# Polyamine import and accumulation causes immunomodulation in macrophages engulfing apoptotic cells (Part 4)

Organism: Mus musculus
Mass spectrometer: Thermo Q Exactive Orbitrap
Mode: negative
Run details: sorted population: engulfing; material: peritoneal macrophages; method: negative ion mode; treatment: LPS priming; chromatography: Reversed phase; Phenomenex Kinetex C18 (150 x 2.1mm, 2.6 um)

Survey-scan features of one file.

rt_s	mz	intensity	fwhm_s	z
42	248.996	7.3e5	7	1
42	427.018	5.2e5	7	1
42	410.987	3.6e5	7	-
42	316.984	2.9e5	8	-
42	492.990	2.9e5	6	1
42	232.965	2.6e5	6	-
42	478.974	2.5e5	8	-
42	574.993	2.5e5	7	1
42	142.995	2.3e5	7	-
42	403.000	2.2e5	14	-
42	642.981	2.2e5	11	-
42	495.006	2.2e5	8	-
42	509.021	2.1e5	6	1
43	246.981	4.5e5	6	-
43	396.971	3.0e5	7	-
43	328.984	2.6e5	6	-
43	546.962	2.0e5	13	-
43	560.977	3.1e5	9	1
43	398.987	2.1e5	8	-
46	141.015	4.6e7	3	-
46	276.991	1.6e6	15	-
46	116.927	8.9e5	8	-
49	455.013	1.5e6	13	1
49	537.016	9.0e5	13	-
49	551.032	6.8e5	12	1
49	633.035	3.1e5	12	-
49	701.023	2.9e5	8	-
49	374.014	2.6e5	13	-
49	141.015	3.9e7	2	-
50	619.019	4.8e5	13	1
50	426.982	3.5e5	14	-
51	358.995	1.4e6	14	-
51	440.997	8.8e5	13	-
51	523.000	6.3e5	13	-
51	590.988	2.0e5	11	-
51	605.004	3.6e5	11	-
51	687.007	2.6e5	8	-
51	470.987	2.0e5	13	-
51	508.985	3.1e5	13	-
52	344.979	5.4e5	15	-
52	306.981	2.2e5	14	-
53	262.976	5.7e5	15	-
55	330.963	2.4e5	7	1
55	112.984	6.3e6	31	-
55	248.960	3.2e5	17	1
55	234.981	2.2e5	9	-
56	180.972	3.3e5	17	-
56	302.968	2.2e5	9	1
56	232.965	2.0e5	10	-
58	116.927	1.8e6	7	-
58	286.937	2.2e5	19	-
58	288.953	1.9e5	18	-
58	218.949	5.1e5	26	-
58	220.965	2.1e5	19	-
58	84.989	8.6e5	16	-
58	152.977	4.6e5	32	1
58	102.955	4.6e5	16	-
59	116.927	1.8e6	2	-
59	96.968	8.1e5	38	-
61	83.024	1.7e6	3	-
62	83.023	1.9e6	6	-
62	72.008	3.8e5	32	-
64	109.039	6.3e5	22	-
64	164.956	2.3e5	25	-
64	190.954	2.2e5	33	-
65	83.023	1.9e6	6	-
70	83.024	1.6e6	4	-
71	112.984	3.7e6	2	-
72	84.989	7.1e5	3	-
76	112.984	3.5e6	7	-
76	141.015	2.3e6	5	-
82	112.984	3.1e6	4	-
82	141.016	1.9e6	5	-
82	83.023	1.9e6	7	-
88	84.989	5.9e5	19	-
91	83.023	1.8e6	2	-
92	112.984	2.7e6	9	-
92	94.979	3.0e5	38	-
95	134.893	3.0e5	14	-
96	83.023	1.8e6	7	-
96	113.034	2.5e5	61	-
100	98.023	4.1e5	64	1
100	85.003	2.7e5	59	-
101	112.984	3.7e6	2	-
101	141.016	1.8e6	14	-
102	74.023	4.1e5	62	-
102	115.050	3.3e5	56	1
102	68.013	6.3e5	66	1
102	134.046	2.3e5	2	-
102	83.023	2.5e6	4	-
102	106.040	1.7e6	2	-
102	130.991	4.5e5	2	-
102	248.960	2.7e5	5	1
103	141.016	2.8e6	9	-
103	203.082	3.6e5	2	-
103	180.972	2.3e5	9	-
103	103.013	1.9e6	37	-
103	187.006	3.5e5	1	-
104	106.040	2.9e6	2	-
104	244.985	4.0e5	2	-
104	112.984	5.7e6	5	-
104	103.013	2.1e6	12	-
104	115.075	7.2e5	3	1
104	149.060	6.4e5	2	-
104	86.023	6.3e5	66	1
104	171.102	5.9e5	2	1
104	91.029	3.8e5	20	-
104	95.024	2.2e5	65	-
104	87.044	1.8e5	79	-
105	228.160	9.1e5	2	-
105	248.079	6.6e5	2	2
105	185.117	2.7e5	2	-
106	106.040	3.3e6	2	-
106	114.935	2.5e5	6	-
107	112.984	5.2e6	7	-
107	362.969	2.8e5	1	-
107	318.979	1.8e5	1	-
107	72.008	5.1e5	37	1
107	243.160	3.0e5	1	1
108	107.024	1.9e5	26	-
108	242.176	4.3e6	1	1
108	299.044	6.8e5	4	-
108	412.966	3.1e5	2	-
108	91.002	2.2e5	19	-
108	83.024	2.9e6	9	-
108	129.054	6.9e5	54	1
108	99.018	4.1e5	57	1
109	239.077	7.5e6	6	1
109	285.083	6.4e6	5	1
109	299.098	4.0e6	6	1
109	106.040	3.8e6	5	-
109	109.039	1.4e6	19	1
109	121.028	9.3e5	15	1
109	97.039	6.8e5	27	-
109	124.050	5.8e5	18	-
109	240.077	5.5e5	6	1
109	82.040	4.6e5	19	1
109	82.028	3.9e5	27	1
109	123.055	3.6e5	18	-
109	275.054	3.4e5	5	-
109	136.050	2.7e5	19	-
109	161.099	2.6e5	9	-
109	116.034	2.1e5	46	-
109	221.067	1.9e5	6	-
109	83.024	2.8e6	3	-
109	115.039	5.5e5	37	-
109	217.002	2.3e5	5	-
110	188.971	4.3e5	6	1
110	174.955	3.7e5	6	1
110	202.987	3.4e5	5	-
110	129.091	6.0e5	3	1
111	297.153	4.0e6	2	1
111	144.044	4.0e5	2	-
111	619.288	1.9e5	2	1
112	265.148	2.7e6	2	1
112	182.988	2.5e5	3	-
112	106.040	3.5e6	2	-
113	221.121	4.5e6	10	1
113	116.927	3.3e6	61	-
113	207.105	1.7e6	9	1
113	153.054	9.7e5	2	1
113	125.023	8.5e5	2	1
113	169.049	8.1e5	2	1
113	109.028	6.7e5	2	1
113	117.927	4.0e5	65	1
113	124.015	3.1e5	2	-
113	108.020	2.6e5	2	1
113	233.066	2.6e5	2	1
113	379.156	2.6e5	2	1
113	247.082	1.9e5	2	1
113	311.168	1.4e7	2	1
113	309.174	2.5e5	2	1
113	123.901	2.3e5	4	-
114	83.023	2.9e6	6	-
114	325.184	1.3e7	2	1
114	293.177	8.0e5	5	-
114	393.171	2.0e5	2	1
115	143.106	2.4e6	2	-
115	119.033	2.1e5	14	-
115	134.893	7.7e5	3	-
115	136.890	2.4e5	3	-
116	339.199	8.3e6	3	1
116	106.040	3.9e6	3	-
116	127.000	5.9e5	4	-
117	143.106	2.5e7	3	1
117	305.215	2.1e5	3	1
118	106.040	3.8e6	2	-
118	375.293	9.8e5	11	1
118	788.544	2.1e5	8	1
118	351.202	4.2e5	10	1
119	143.106	1.2e7	2	-
120	83.023	2.0e6	11	-
120	293.176	5.0e5	2	1
121	239.059	4.6e5	3	-
125	157.122	8.9e5	2	1
128	106.039	2.8e6	2	-
129	120.019	5.9e5	4	-
129	124.014	3.2e5	5	-
131	106.039	3.7e6	2	-
132	106.039	4.3e6	2	-
